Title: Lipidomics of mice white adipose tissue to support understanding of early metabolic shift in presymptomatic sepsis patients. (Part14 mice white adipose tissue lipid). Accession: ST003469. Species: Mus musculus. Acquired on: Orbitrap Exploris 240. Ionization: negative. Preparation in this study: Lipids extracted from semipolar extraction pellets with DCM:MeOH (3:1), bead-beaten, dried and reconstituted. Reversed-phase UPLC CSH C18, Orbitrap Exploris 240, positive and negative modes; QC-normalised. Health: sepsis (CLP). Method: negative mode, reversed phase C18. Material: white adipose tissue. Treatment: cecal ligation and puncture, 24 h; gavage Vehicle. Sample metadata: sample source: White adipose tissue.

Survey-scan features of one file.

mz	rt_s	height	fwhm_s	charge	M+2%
546.152	271	2.9e5	6	1	13
604.226	271	2.0e5	5	1	43
594.197	272	3.9e5	5	1	81
584.168	272	2.9e5	6	1	99
588.162	272	1.7e5	5	1	-
564.344	272	4.8e5	5	1	-
229.874	272	1.8e5	55	-	-
215.868	273	4.0e5	55	-	-
217.866	274	2.9e5	55	-	-
755.961	275	2.6e5	5	1	51
219.845	276	6.3e5	40	-	-
753.964	276	1.8e5	5	1	-
205.840	277	5.6e5	34	-	-
207.837	278	5.3e5	35	-	-
303.939	279	1.5e5	14	-	-
744.047	279	1.3e5	9	1	74
209.834	279	2.0e5	34	-	-
858.087	280	2.7e5	6	1	65
848.058	280	2.4e5	7	1	93
255.822	280	1.6e5	39	-	-
458.121	282	1.5e5	4	1	94
714.054	284	2.0e5	3	1	52
695.130	284	1.9e5	3	-	-
704.026	284	1.7e5	3	1	102
921.030	285	7.6e5	11	-	-
918.032	285	7.5e5	10	1	-
898.079	285	4.9e5	8	1	-
880.060	285	4.4e5	10	-	-
905.061	285	4.3e5	11	-	-
891.091	285	3.5e5	8	-	-
845.165	285	1.8e5	2	-	-
203.074	286	4.1e5	6	-	-
943.068	286	3.8e5	8	-	-
201.071	286	3.5e5	5	-	-
879.156	286	2.6e5	8	-	-
508.876	286	2.0e5	6	-	-
952.095	287	4.3e5	7	1	-
871.183	287	3.9e5	7	1	-
924.143	287	2.9e5	6	1	-
962.071	287	1.8e5	9	1	-
